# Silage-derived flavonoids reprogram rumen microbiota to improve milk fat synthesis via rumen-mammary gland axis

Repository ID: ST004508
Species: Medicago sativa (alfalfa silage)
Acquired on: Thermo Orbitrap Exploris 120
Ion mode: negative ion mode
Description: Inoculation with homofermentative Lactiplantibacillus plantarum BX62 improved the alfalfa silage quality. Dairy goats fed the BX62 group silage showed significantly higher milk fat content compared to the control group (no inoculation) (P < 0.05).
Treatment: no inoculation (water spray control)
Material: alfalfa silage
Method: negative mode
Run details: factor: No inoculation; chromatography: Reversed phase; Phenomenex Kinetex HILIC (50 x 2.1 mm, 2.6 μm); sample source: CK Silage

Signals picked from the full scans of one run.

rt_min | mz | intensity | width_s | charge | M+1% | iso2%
0.43 | 204.0504 | 1.2e6 | 8 | - | - | -
0.43 | 253.1293 | 1.1e6 | 5 | - | - | -
0.43 | 217.0819 | 1.0e6 | 4 | - | - | -
0.43 | 172.0606 | 1.0e6 | 4 | - | - | -
0.43 | 301.0775 | 5.7e6 | 2 | - | - | -
0.43 | 335.0280 | 3.7e6 | 2 | 1 | 12 | -
0.43 | 190.0711 | 3.2e6 | 3 | - | - | -
0.43 | 229.0193 | 2.2e6 | 3 | - | - | -
0.43 | 268.1291 | 1.5e6 | 4 | - | - | -
0.43 | 245.0056 | 1.4e6 | 2 | - | - | -
0.43 | 204.0866 | 1.1e6 | 10 | - | - | -
0.43 | 234.0970 | 9.7e5 | 4 | - | - | -
0.44 | 142.0502 | 5.1e6 | 5 | - | - | -
0.44 | 305.0267 | 3.7e6 | 4 | - | - | -
0.44 | 188.0554 | 2.5e6 | 8 | - | - | -
0.44 | 244.9969 | 2.3e6 | 2 | - | - | -
0.44 | 249.0968 | 1.9e6 | 4 | - | - | -
0.44 | 198.0398 | 1.1e6 | 4 | - | - | -
0.44 | 147.0292 | 7.5e6 | 7 | 1 | 6 | -
0.44 | 306.1181 | 5.0e6 | 3 | 1 | 18 | -
0.44 | 363.0227 | 3.0e6 | 3 | 1 | 11 | -
0.44 | 311.0970 | 2.0e6 | 4 | - | - | -
0.44 | 257.0142 | 1.5e6 | 3 | - | - | -
0.44 | 269.0516 | 1.5e6 | 3 | - | - | -
0.44 | 423.0440 | 1.3e6 | 3 | - | - | -
0.44 | 250.0569 | 1.0e6 | 4 | - | - | -
0.45 | 147.0656 | 5.4e6 | 8 | - | - | -
0.45 | 391.0176 | 4.0e6 | 3 | - | - | -
0.45 | 188.0918 | 1.9e6 | 4 | - | - | -
0.45 | 262.1284 | 1.8e6 | 7 | - | - | -
0.45 | 272.9917 | 1.5e6 | 3 | - | - | -
0.45 | 367.1229 | 1.3e6 | 3 | - | - | -
0.45 | 294.9699 | 1.1e6 | 3 | - | - | -
0.45 | 406.0280 | 9.4e5 | 2 | - | - | -
0.45 | 205.0707 | 9.3e5 | 5 | - | - | -
0.45 | 310.9474 | 9.2e5 | 3 | - | - | -
0.46 | 182.0450 | 2.5e6 | 7 | - | - | -
0.46 | 157.0134 | 1.6e6 | 3 | - | - | -
0.46 | 727.1911 | 1.5e6 | 11 | - | - | -
0.46 | 181.0973 | 1.2e6 | 4 | - | - | -
0.46 | 298.1393 | 1.1e6 | 3 | - | - | -
0.46 | 349.0922 | 1.1e6 | 7 | - | - | -
0.46 | 340.1496 | 2.4e6 | 3 | - | - | -
0.46 | 257.0266 | 2.0e6 | 3 | - | - | -
0.46 | 288.0112 | 1.8e6 | 4 | - | - | -
0.46 | 312.1548 | 1.4e6 | 3 | - | - | -
0.46 | 261.0775 | 1.3e6 | 5 | - | - | -
0.46 | 439.1077 | 1.1e6 | 3 | - | - | -
0.47 | 274.0919 | 5.4e6 | 3 | 1 | 14 | -
0.47 | 320.1338 | 2.3e6 | 3 | - | - | -
0.47 | 201.0567 | 1.6e6 | 3 | - | - | -
0.47 | 173.0448 | 1.4e6 | 4 | - | - | -
0.47 | 275.1235 | 1.1e6 | 7 | - | - | -
0.47 | 145.0498 | 9.7e5 | 5 | - | - | -
0.47 | 104.0429 | 4.7e6 | 3 | - | - | -
0.47 | 133.0136 | 3.9e6 | 14 | - | - | -
0.47 | 277.0815 | 3.8e6 | 4 | 1 | 21 | -
0.47 | 149.0519 | 2.1e6 | 4 | - | - | -
0.47 | 340.1859 | 1.3e6 | 3 | - | - | -
0.47 | 297.1177 | 1.1e6 | 3 | - | - | -
0.47 | 205.0343 | 1.1e6 | 13 | - | - | -
0.47 | 197.0445 | 1.0e6 | 9 | - | - | -
0.47 | 105.0437 | 9.4e5 | 2 | - | - | -
0.48 | 291.1073 | 5.7e6 | 3 | 1 | 15 | 11
0.48 | 324.1649 | 3.1e6 | 8 | 1 | 17 | -
0.48 | 229.1546 | 2.2e6 | 4 | - | - | -
0.48 | 167.0108 | 1.2e6 | 7 | - | - | -
0.48 | 396.1249 | 9.9e5 | 3 | - | - | -
0.49 | 223.0448 | 2.0e6 | 6 | - | - | -
0.49 | 191.0188 | 1.7e6 | 19 | - | - | -
0.49 | 112.9853 | 1.5e6 | 7 | - | - | -
0.49 | 238.0345 | 1.3e6 | 5 | - | - | -
0.49 | 177.0395 | 3.8e6 | 14 | - | - | -
0.49 | 190.9419 | 9.5e5 | 8 | - | - | -
0.50 | 198.0763 | 1.4e6 | 4 | - | - | -
0.50 | 215.0552 | 1.1e6 | 4 | - | - | -
0.51 | 310.1757 | 2.7e6 | 3 | 1 | 19 | -
0.51 | 307.0335 | 2.2e6 | 4 | - | - | -
0.51 | 170.0230 | 1.6e6 | 4 | - | - | -
0.51 | 224.0779 | 1.4e6 | 4 | - | - | -
0.51 | 284.0977 | 9.9e5 | 3 | - | - | -
0.51 | 156.0658 | 5.2e6 | 7 | 1 | 9 | -
0.51 | 202.0711 | 2.4e6 | 7 | - | - | -
0.52 | 159.0655 | 2.2e6 | 9 | - | - | -
0.52 | 382.0802 | 1.3e6 | 4 | - | - | -
0.52 | 184.0607 | 1.2e6 | 6 | - | - | -
0.52 | 160.8412 | 9.9e5 | 7 | - | - | -
0.53 | 340.1021 | 2.9e6 | 5 | - | - | -
0.53 | 162.8383 | 1.0e6 | 7 | - | - | -
0.53 | 89.0273 | 7.2e6 | 7 | - | - | -
0.53 | 277.1181 | 1.5e6 | 3 | - | - | -
0.55 | 323.1331 | 1.5e6 | 5 | - | - | -
0.55 | 321.0711 | 2.8e6 | 5 | - | - | -
0.55 | 189.0759 | 1.1e6 | 5 | - | - | -
0.57 | 74.0244 | 1.7e6 | 35 | - | - | -
0.57 | 359.0605 | 9.8e5 | 6 | - | - | -
0.58 | 289.0528 | 1.8e6 | 10 | - | - | -
0.58 | 223.0811 | 1.4e6 | 31 | - | - | -
0.59 | 213.0759 | 3.5e6 | 5 | 1 | 13 | -
0.59 | 257.0267 | 3.6e6 | 4 | 1 | 10 | -
0.59 | 117.0144 | 2.3e6 | 4 | - | - | -
0.60 | 89.0203 | 3.9e6 | 8 | - | - | -
0.60 | 229.0319 | 1.0e6 | 4 | - | - | -
0.62 | 284.1239 | 1.3e6 | 5 | - | - | -
0.63 | 274.0920 | 6.7e6 | 2 | 1 | 12 | -
0.63 | 312.1551 | 5.6e6 | 2 | - | - | -
0.63 | 358.1492 | 5.4e6 | 3 | 1 | 19 | -
0.63 | 340.1861 | 5.2e6 | 2 | 1 | 16 | -
0.63 | 147.0445 | 5.1e6 | 2 | 1 | 10 | 13
0.63 | 340.1497 | 5.1e6 | 2 | 1 | 11 | -
0.63 | 268.1291 | 4.9e6 | 2 | 1 | 12 | -
0.63 | 219.0765 | 4.4e6 | 3 | 1 | 11 | -
0.63 | 186.0399 | 3.9e6 | 9 | - | - | -
0.63 | 214.0711 | 3.3e6 | 3 | - | - | -
0.63 | 298.1395 | 3.2e6 | 2 | - | - | -
0.63 | 181.0973 | 3.0e6 | 2 | - | - | -
0.63 | 211.0714 | 2.9e6 | 2 | - | - | -
0.63 | 180.0657 | 2.9e6 | 2 | - | - | -
0.63 | 282.1446 | 2.6e6 | 2 | - | - | -
0.63 | 236.0954 | 2.6e6 | 2 | 1 | 17 | -
0.63 | 144.0659 | 2.6e6 | 4 | - | - | -
0.63 | 215.0551 | 2.1e6 | 2 | - | - | -
0.63 | 356.1445 | 2.1e6 | 5 | - | - | -
0.63 | 316.1498 | 2.0e6 | 4 | - | - | -
0.63 | 312.1077 | 1.9e6 | 3 | - | - | -
0.63 | 279.1338 | 1.8e6 | 3 | - | - | -
0.63 | 340.1247 | 1.7e6 | 2 | - | - | -
0.63 | 286.1760 | 1.6e6 | 2 | - | - | -
0.63 | 250.0570 | 1.6e6 | 2 | - | - | -
0.63 | 288.1551 | 1.6e6 | 2 | - | - | -
0.63 | 196.0606 | 1.6e6 | 2 | - | - | -
0.63 | 188.0919 | 1.5e6 | 4 | - | - | -
0.63 | 291.0885 | 1.5e6 | 3 | - | - | -
0.63 | 244.1291 | 1.4e6 | 2 | - | - | -
0.63 | 443.1027 | 1.3e6 | 3 | - | - | -
0.63 | 255.0971 | 1.2e6 | 3 | - | - | -
0.63 | 235.0811 | 1.2e6 | 2 | - | - | -
0.63 | 165.0299 | 1.1e6 | 3 | - | - | -
0.63 | 330.1656 | 1.1e6 | 9 | - | - | -
0.63 | 342.1657 | 1.0e6 | 2 | - | - | -
0.63 | 227.0316 | 9.9e5 | 4 | - | - | -
0.63 | 165.0547 | 9.6e5 | 5 | - | - | -
0.63 | 344.1812 | 9.5e5 | 3 | - | - | -
0.63 | 365.1811 | 9.3e5 | 2 | - | - | -
0.63 | 211.1077 | 9.2e5 | 2 | - | - | -
0.63 | 329.1493 | 7.0e6 | 2 | 1 | 21 | -
0.63 | 291.1072 | 5.4e6 | 2 | 1 | 10 | 26
0.63 | 217.0608 | 4.1e6 | 3 | - | - | -
0.63 | 427.2545 | 2.1e6 | 2 | - | - | -
0.63 | 279.0974 | 1.8e6 | 2 | - | - | -
0.63 | 145.0499 | 1.7e6 | 2 | - | - | -
0.63 | 197.0446 | 1.6e6 | 3 | - | - | -
0.63 | 120.0119 | 1.6e6 | 2 | - | - | -
0.63 | 320.1339 | 1.5e6 | 3 | - | - | -
0.63 | 258.1448 | 1.5e6 | 2 | - | - | -
0.63 | 187.0603 | 1.4e6 | 6 | - | - | -
0.63 | 367.1232 | 1.4e6 | 2 | - | - | -
0.63 | 273.1080 | 1.4e6 | 5 | - | - | -
0.63 | 519.1813 | 1.3e6 | 3 | - | - | -
0.63 | 326.1231 | 1.2e6 | 3 | - | - | -
0.63 | 173.0448 | 1.2e6 | 3 | - | - | -
0.63 | 432.2334 | 1.1e6 | 2 | - | - | -
0.63 | 261.0506 | 1.1e6 | 3 | - | - | -
0.63 | 330.2018 | 1.1e6 | 2 | - | - | -
0.63 | 280.1178 | 9.6e5 | 2 | - | - | -
0.63 | 143.0343 | 9.5e5 | 23 | - | - | -
0.64 | 277.0816 | 3.7e6 | 5 | - | - | -
0.64 | 322.1396 | 2.7e6 | 4 | 1 | 19 | -
0.64 | 293.1494 | 2.4e6 | 3 | 1 | 19 | -
0.64 | 351.1307 | 2.4e6 | 3 | - | - | -
0.64 | 396.1253 | 2.3e6 | 3 | 1 | 19 | -
0.64 | 235.1077 | 1.1e6 | 5 | - | - | -
0.65 | 156.0659 | 5.2e6 | 4 | 1 | 9 | -
0.65 | 235.0714 | 3.8e6 | 4 | - | - | -
0.65 | 395.0272 | 2.4e6 | 8 | - | - | -
0.65 | 221.0922 | 2.3e6 | 4 | - | - | -
0.65 | 354.1177 | 1.4e6 | 4 | - | - | -
0.65 | 436.1739 | 1.1e6 | 8 | - | - | -
0.65 | 310.1759 | 6.0e6 | 4 | 1 | 15 | -
0.65 | 206.0849 | 4.3e6 | 4 | 1 | 11 | -
0.65 | 296.1127 | 2.6e6 | 4 | - | - | -
0.65 | 229.1071 | 2.2e6 | 4 | - | - | -
0.65 | 189.0395 | 1.3e6 | 3 | - | - | -
0.66 | 143.0707 | 6.7e6 | 3 | 1 | 7 | -
0.66 | 202.0711 | 2.2e6 | 5 | - | - | -
0.66 | 176.0379 | 2.0e6 | 4 | - | - | -
0.66 | 230.0447 | 1.9e6 | 3 | - | - | -
0.66 | 238.0346 | 1.4e6 | 4 | - | - | -
0.66 | 276.0838 | 1.2e6 | 9 | - | - | -
0.66 | 274.0346 | 1.0e6 | 3 | - | - | -
0.66 | 190.0539 | 9.3e5 | 4 | - | - | -
0.67 | 198.0763 | 1.8e6 | 4 | - | - | -
0.67 | 158.0815 | 5.1e6 | 4 | 1 | 7 | -
0.67 | 278.1055 | 3.9e6 | 5 | - | - | -
0.67 | 371.0963 | 1.4e6 | 7 | - | - | -
0.67 | 322.0951 | 1.1e6 | 4 | - | - | -
0.67 | 183.1131 | 1.0e6 | 4 | - | - | -
0.67 | 346.1603 | 9.5e5 | 4 | - | - | -
0.68 | 96.9691 | 1.7e6 | 118 | - | - | -
0.68 | 285.0606 | 1.4e6 | 4 | - | - | -
